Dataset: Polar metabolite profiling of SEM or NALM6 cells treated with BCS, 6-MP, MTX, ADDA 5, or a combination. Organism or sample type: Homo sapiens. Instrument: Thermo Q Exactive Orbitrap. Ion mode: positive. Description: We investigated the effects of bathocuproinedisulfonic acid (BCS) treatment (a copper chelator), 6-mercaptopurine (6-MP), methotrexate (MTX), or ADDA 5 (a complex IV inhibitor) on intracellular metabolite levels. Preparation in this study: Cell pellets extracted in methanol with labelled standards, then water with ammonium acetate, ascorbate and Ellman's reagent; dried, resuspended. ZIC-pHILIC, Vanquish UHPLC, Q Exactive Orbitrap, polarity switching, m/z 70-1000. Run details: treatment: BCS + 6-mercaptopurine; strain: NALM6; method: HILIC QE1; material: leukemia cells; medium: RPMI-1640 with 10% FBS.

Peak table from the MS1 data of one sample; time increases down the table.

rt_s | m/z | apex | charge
194 | 211.053 | 1.5e5 | -
196 | 329.097 | 8.6e5 | -
196 | 258.073 | 8.1e5 | -
196 | 119.060 | 4.8e5 | -
196 | 289.065 | 3.9e5 | -
196 | 242.113 | 3.1e5 | -
196 | 168.103 | 2.9e5 | -
196 | 293.076 | 2.7e5 | -
196 | 260.084 | 2.7e5 | -
196 | 384.103 | 2.3e5 | -
196 | 124.039 | 1.8e5 | -
197 | 229.118 | 6.6e5 | -
197 | 285.107 | 6.6e5 | -
197 | 434.101 | 5.8e5 | -
197 | 107.060 | 4.9e5 | -
197 | 185.078 | 3.9e5 | -
197 | 185.075 | 3.9e5 | -
197 | 230.065 | 3.6e5 | -
197 | 215.139 | 3.5e5 | -
197 | 270.096 | 3.3e5 | -
197 | 440.066 | 1.8e5 | -
199 | 124.050 | 6.3e5 | -
199 | 149.082 | 5.8e5 | -
199 | 124.077 | 4.6e5 | -
199 | 124.096 | 3.6e5 | -
199 | 200.001 | 2.4e5 | -
200 | 246.060 | 7.4e5 | -
200 | 266.065 | 7.0e5 | -
200 | 200.102 | 6.3e5 | -
200 | 162.102 | 5.9e5 | -
200 | 254.077 | 5.7e5 | -
200 | 357.092 | 5.0e5 | -
200 | 166.050 | 5.0e5 | -
200 | 236.066 | 3.5e5 | -
200 | 248.076 | 3.4e5 | -
200 | 166.109 | 3.0e5 | -
200 | 150.068 | 2.5e5 | -
200 | 185.160 | 2.3e5 | -
200 | 792.588 | 2.0e5 | -
200 | 148.087 | 1.9e5 | -
200 | 166.040 | 1.8e5 | -
200 | 336.118 | 1.5e5 | -
200 | 136.021 | 1.4e5 | -
202 | 126.055 | 8.1e5 | -
202 | 215.066 | 7.7e5 | -
202 | 152.070 | 6.7e5 | -
202 | 290.086 | 4.7e5 | -
202 | 446.010 | 4.6e5 | -
202 | 87.091 | 4.0e5 | -
202 | 108.044 | 2.5e5 | -
202 | 120.044 | 2.1e5 | -
202 | 477.107 | 2.1e5 | -
202 | 247.129 | 1.8e5 | -
202 | 157.060 | 1.8e5 | -
202 | 255.061 | 1.6e5 | -
204 | 124.124 | 5.0e5 | -
205 | 166.090 | 7.4e5 | -
205 | 226.118 | 6.5e5 | -
205 | 128.070 | 5.1e5 | -
205 | 403.118 | 3.2e5 | -
205 | 337.048 | 3.0e5 | -
205 | 342.101 | 2.6e5 | -
205 | 381.170 | 2.3e5 | -
205 | 215.092 | 2.3e5 | -
205 | 249.086 | 1.7e5 | -
205 | 191.081 | 1.7e5 | -
205 | 166.155 | 1.7e5 | -
205 | 99.068 | 1.6e5 | -
205 | 159.076 | 1.6e5 | -
205 | 147.055 | 1.5e5 | -
205 | 424.026 | 1.4e5 | -
207 | 188.091 | 8.7e5 | -
207 | 191.100 | 7.8e5 | -
207 | 115.039 | 6.1e5 | -
207 | 299.123 | 4.5e5 | -
207 | 170.092 | 4.1e5 | -
207 | 114.068 | 3.6e5 | -
207 | 449.968 | 3.6e5 | -
207 | 491.983 | 2.6e5 | -
207 | 233.113 | 2.3e5 | -
207 | 216.100 | 2.2e5 | -
207 | 206.056 | 1.9e5 | -
207 | 370.124 | 1.8e5 | -
208 | 401.984 | 2.1e5 | -
208 | 398.011 | 1.7e5 | -
208 | 243.023 | 1.7e5 | -
208 | 148.061 | 1.5e5 | -
208 | 310.102 | 1.2e5 | -
210 | 117.066 | 1.6e5 | -
213 | 97.076 | 3.1e5 | -
213 | 257.094 | 3.1e5 | -
213 | 378.169 | 1.9e5 | -
215 | 131.034 | 6.2e5 | -
216 | 385.069 | 6.1e5 | -
216 | 259.128 | 4.0e5 | -
216 | 260.076 | 3.9e5 | -
216 | 367.059 | 3.7e5 | -
216 | 324.017 | 3.4e5 | -
216 | 342.027 | 3.2e5 | -
216 | 273.108 | 2.5e5 | -
216 | 152.016 | 1.9e5 | -
216 | 256.129 | 1.8e5 | -
216 | 767.575 | 1.7e5 | -
216 | 338.134 | 1.6e5 | -
216 | 540.037 | 1.5e5 | -
216 | 326.106 | 1.3e5 | -
216 | 442.037 | 1.3e5 | -
216 | 288.126 | 1.2e5 | -
218 | 229.081 | 8.0e5 | -
218 | 434.935 | 7.3e5 | -
218 | 241.154 | 6.9e5 | -
218 | 841.949 | 4.4e5 | -
218 | 232.093 | 4.0e5 | -
218 | 288.107 | 3.2e5 | -
218 | 414.034 | 2.9e5 | -
218 | 359.054 | 2.7e5 | -
218 | 306.263 | 2.4e5 | -
218 | 209.055 | 2.0e5 | -
218 | 735.570 | 1.8e5 | -
218 | 680.479 | 1.8e5 | -
218 | 337.102 | 1.6e5 | -
218 | 196.108 | 1.6e5 | -
218 | 366.075 | 1.4e5 | -
218 | 214.180 | 1.3e5 | -
218 | 223.071 | 1.2e5 | -
219 | 332.331 | 7.3e5 | -
219 | 154.050 | 6.1e5 | -
219 | 238.089 | 2.4e5 | -
219 | 445.945 | 2.2e5 | -
219 | 232.065 | 2.2e5 | -
219 | 663.452 | 2.0e5 | -
219 | 113.107 | 1.8e5 | -
219 | 196.119 | 1.6e5 | -
219 | 254.113 | 1.6e5 | -
219 | 412.936 | 1.4e5 | -
219 | 258.060 | 1.3e5 | -
221 | 237.086 | 8.2e5 | -
221 | 175.079 | 3.2e5 | -
221 | 233.078 | 2.2e5 | -
221 | 187.107 | 2.1e5 | -
221 | 170.044 | 2.0e5 | -
221 | 229.154 | 2.0e5 | -
221 | 502.243 | 1.6e5 | -
221 | 338.157 | 1.5e5 | -
221 | 785.586 | 1.5e5 | -
221 | 303.118 | 1.4e5 | -
221 | 326.134 | 1.4e5 | -
221 | 421.334 | 1.2e5 | -
223 | 211.053 | 1.5e5 | -
223 | 270.116 | 1.5e5 | -
223 | 769.592 | 1.4e5 | -
223 | 298.111 | 1.4e5 | -
224 | 184.071 | 7.9e5 | -
224 | 217.081 | 5.6e5 | -
224 | 76.039 | 1.5e5 | -
226 | 139.050 | 8.1e5 | -
226 | 86.060 | 4.8e5 | -
226 | 305.303 | 4.6e5 | -
226 | 286.091 | 2.9e5 | -
226 | 333.334 | 2.1e5 | -
226 | 181.990 | 1.7e5 | -
226 | 136.112 | 1.5e5 | -
227 | 455.032 | 4.5e5 | -
227 | 242.031 | 3.9e5 | -
227 | 398.011 | 2.2e5 | -
227 | 158.090 | 1.4e5 | -
227 | 401.985 | 1.3e5 | -
227 | 198.095 | 1.3e5 | -
229 | 126.101 | 9.5e5 | -
229 | 146.081 | 4.0e5 | -
229 | 160.060 | 2.6e5 | -
229 | 167.045 | 1.5e5 | -
229 | 199.079 | 1.3e5 | -
229 | 384.103 | 1.3e5 | -
231 | 155.045 | 6.3e5 | -
231 | 199.071 | 3.7e5 | -
231 | 279.097 | 1.8e5 | -
231 | 257.022 | 1.1e5 | -
232 | 124.051 | 3.3e5 | -
232 | 135.080 | 1.2e5 | -
234 | 284.069 | 7.4e5 | -
234 | 162.055 | 7.3e5 | -
234 | 140.082 | 5.8e5 | -
234 | 187.071 | 5.7e5 | -
234 | 111.081 | 5.0e5 | -
234 | 254.107 | 3.4e5 | -
234 | 118.065 | 3.2e5 | -
234 | 103.054 | 2.4e5 | -
234 | 173.055 | 1.3e5 | -
235 | 121.084 | 6.1e5 | -
235 | 128.101 | 6.0e5 | -
235 | 146.044 | 4.7e5 | -
237 | 114.066 | 9.7e5 | -
237 | 169.068 | 2.0e5 | -
237 | 164.055 | 1.6e5 | -
237 | 221.092 | 1.5e5 | -
237 | 204.076 | 1.5e5 | -
237 | 156.085 | 1.4e5 | -
237 | 228.232 | 1.4e5 | -
240 | 203.055 | 2.8e5 | -
240 | 239.102 | 1.2e5 | -
240 | 254.084 | 1.0e5 | -
242 | 380.984 | 5.1e5 | -
242 | 362.973 | 3.5e5 | -
242 | 346.979 | 1.7e5 | -
243 | 291.118 | 9.2e5 | 1
243 | 345.129 | 1.4e5 | -
243 | 322.103 | 1.4e5 | -
243 | 254.065 | 1.3e5 | -
245 | 254.125 | 2.2e5 | -
245 | 128.034 | 1.8e5 | -
246 | 336.023 | 8.3e5 | -
246 | 395.971 | 7.7e5 | 1
246 | 365.996 | 6.2e5 | -
246 | 367.005 | 6.0e5 | -
246 | 351.010 | 4.5e5 | -
246 | 612.999 | 3.8e5 | -
246 | 184.006 | 3.8e5 | -
246 | 406.016 | 3.3e5 | -
246 | 382.999 | 3.2e5 | -
246 | 610.984 | 2.6e5 | -
246 | 581.009 | 2.5e5 | -
246 | 241.064 | 2.5e5 | -
246 | 424.026 | 2.4e5 | -
246 | 352.018 | 2.1e5 | -
246 | 113.034 | 2.1e5 | -
246 | 201.050 | 1.6e5 | -
246 | 296.123 | 1.2e5 | -
246 | 399.103 | 1.1e5 | -
246 | 336.325 | 1.1e5 | -
246 | 435.938 | 1.0e5 | -
248 | 165.066 | 9.2e5 | -
248 | 272.076 | 2.8e5 | -
248 | 283.078 | 2.5e5 | -
248 | 150.127 | 1.6e5 | -
248 | 234.148 | 1.5e5 | -
248 | 282.116 | 1.3e5 | -
248 | 380.964 | 1.3e5 | -
250 | 244.081 | 5.9e5 | -
250 | 413.977 | 3.7e5 | -
250 | 89.997 | 2.1e5 | -
250 | 247.092 | 1.4e5 | -
250 | 108.044 | 1.4e5 | -
250 | 251.102 | 1.3e5 | -
250 | 283.038 | 1.3e5 | -
251 | 166.050 | 6.0e5 | -
253 | 537.191 | 1.7e5 | -
253 | 243.023 | 1.7e5 | -
253 | 140.016 | 1.2e5 | -
253 | 744.588 | 1.0e5 | -
253 | 223.071 | 9.6e4 | -
254 | 271.038 | 4.8e5 | -
254 | 413.983 | 4.3e5 | -
254 | 185.055 | 4.0e5 | -
254 | 380.050 | 1.9e5 | -
254 | 85.076 | 1.9e5 | -
254 | 202.084 | 1.5e5 | -
254 | 154.097 | 1.4e5 | -
254 | 200.183 | 9.9e4 | -
254 | 413.082 | 9.5e4 | -
254 | 484.253 | 9.0e4 | -
256 | 204.123 | 6.1e5 | -
256 | 338.341 | 1.5e5 | -
256 | 175.071 | 1.4e5 | -
256 | 126.074 | 1.3e5 | -
256 | 282.054 | 1.1e5 | -
256 | 338.157 | 9.8e4 | -
258 | 413.994 | 6.2e5 | -
258 | 202.094 | 4.5e5 | -
258 | 544.032 | 3.6e5 | -
258 | 156.085 | 2.2e5 | -
259 | 138.115 | 4.4e5 | -
259 | 174.089 | 1.7e5 | -
259 | 172.071 | 1.6e5 | -
259 | 413.968 | 1.5e5 | -
259 | 528.073 | 1.4e5 | -
259 | 258.060 | 1.3e5 | -
259 | 355.005 | 1.0e5 | -
259 | 217.090 | 9.4e4 | -
261 | 270.315 | 1.8e5 | -
261 | 142.073 | 1.6e5 | -
261 | 142.062 | 1.4e5 | -
261 | 328.101 | 1.4e5 | -
261 | 132.107 | 1.3e5 | -
261 | 452.021 | 1.2e5 | -
261 | 102.091 | 1.0e5 | -
262 | 286.139 | 3.1e5 | -
262 | 186.066 | 2.3e5 | -
262 | 186.088 | 1.8e5 | -
264 | 122.060 | 7.2e5 | -
264 | 158.044 | 3.6e5 | -
264 | 182.044 | 1.9e5 | -
264 | 153.042 | 1.6e5 | -
264 | 109.052 | 1.6e5 | -
264 | 121.069 | 1.3e5 | -
264 | 203.074 | 1.1e5 | -
265 | 395.971 | 6.5e5 | -
265 | 186.067 | 3.5e5 | -
265 | 274.103 | 3.0e5 | -
265 | 186.069 | 3.0e5 | -
265 | 186.084 | 2.2e5 | -
265 | 237.163 | 1.5e5 | -
265 | 212.072 | 1.4e5 | -
265 | 175.071 | 1.4e5 | -
265 | 283.038 | 1.0e5 | -
265 | 284.124 | 9.7e4 | -
265 | 355.113 | 9.5e4 | -
265 | 178.159 | 9.2e4 | -
267 | 379.976 | 5.7e5 | -
267 | 377.984 | 3.6e5 | -
267 | 131.085 | 1.4e5 | -
267 | 349.978 | 1.4e5 | -
267 | 401.985 | 1.4e5 | -
267 | 362.108 | 1.3e5 | -
267 | 174.127 | 1.1e5 | -
267 | 429.016 | 1.0e5 | -
267 | 420.318 | 9.0e4 | -
267 | 135.101 | 7.3e4 | -
269 | 417.004 | 7.6e5 | -
269 | 124.092 | 6.5e5 | -
269 | 330.081 | 1.4e5 | -
269 | 273.091 | 1.0e5 | -
269 | 256.081 | 9.0e4 | -
269 | 266.113 | 8.7e4 | -
269 | 198.185 | 7.0e4 | -
270 | 227.077 | 2.1e5 | -
270 | 150.102 | 1.2e5 | -
270 | 242.113 | 9.2e4 | -
270 | 433.330 | 7.9e4 | -
272 | 148.087 | 4.4e5 | -
273 | 414.028 | 2.1e5 | -
273 | 103.039 | 1.2e5 | -
273 | 191.081 | 9.9e4 | -
273 | 280.100 | 9.5e4 | -
277 | 146.980 | 4.6e5 | -
277 | 796.619 | 9.6e4 | -
278 | 378.968 | 9.7e5 | -
278 | 414.034 | 2.9e5 | -
278 | 103.500 | 7.4e4 | -
280 | 124.082 | 6.1e5 | -
280 | 187.180 | 3.1e5 | -
280 | 581.009 | 1.2e5 | -
281 | 384.085 | 8.4e5 | -
281 | 398.977 | 5.9e5 | -
281 | 345.086 | 5.1e5 | -
281 | 454.054 | 4.7e5 | -
281 | 348.064 | 3.9e5 | -
281 | 332.097 | 3.9e5 | -
281 | 238.082 | 3.2e5 | -
281 | 550.075 | 3.1e5 | -
281 | 413.082 | 1.7e5 | -
281 | 270.060 | 1.5e5 | -
281 | 561.074 | 1.4e5 | -
281 | 179.045 | 9.5e4 | -
283 | 385.069 | 6.0e5 | -
283 | 301.048 | 5.7e5 | -
283 | 341.097 | 5.5e5 | -
283 | 317.097 | 4.5e5 | -
283 | 323.087 | 4.4e5 | -
283 | 242.065 | 3.3e5 | -
283 | 269.076 | 3.2e5 | -
283 | 329.061 | 2.2e5 | -
283 | 199.983 | 2.0e5 | -
283 | 268.092 | 1.9e5 | -
283 | 591.084 | 1.8e5 | -
283 | 394.070 | 1.4e5 | -
283 | 135.080 | 1.4e5 | -
283 | 280.092 | 8.9e4 | -
285 | 111.066 | 9.4e5 | -
285 | 82.052 | 7.2e5 | -
285 | 227.066 | 5.2e5 | -
285 | 385.087 | 3.6e5 | -
285 | 233.113 | 3.0e5 | -
285 | 316.066 | 2.9e5 | -
285 | 354.082 | 2.2e5 | -
285 | 299.087 | 1.3e5 | -
285 | 386.119 | 1.3e5 | -
286 | 188.055 | 6.3e5 | -
286 | 361.123 | 5.9e5 | -
286 | 178.108 | 5.4e5 | -
286 | 319.020 | 5.4e5 | -
286 | 137.082 | 4.8e5 | -
286 | 119.089 | 4.6e5 | -
286 | 196.119 | 4.3e5 | -
286 | 162.076 | 3.2e5 | -
286 | 161.082 | 3.1e5 | -
286 | 335.015 | 2.4e5 | -
286 | 526.021 | 2.2e5 | -
286 | 350.108 | 1.8e5 | -
286 | 189.065 | 1.8e5 | -
286 | 318.081 | 1.5e5 | -
286 | 389.119 | 1.5e5 | -
286 | 347.108 | 1.2e5 | -
286 | 188.091 | 1.1e5 | -
286 | 150.026 | 1.0e5 | -
288 | 124.091 | 9.1e5 | -
288 | 202.108 | 6.2e5 | -
288 | 460.041 | 4.6e5 | -
288 | 136.021 | 1.9e5 | -
288 | 303.082 | 1.5e5 | -
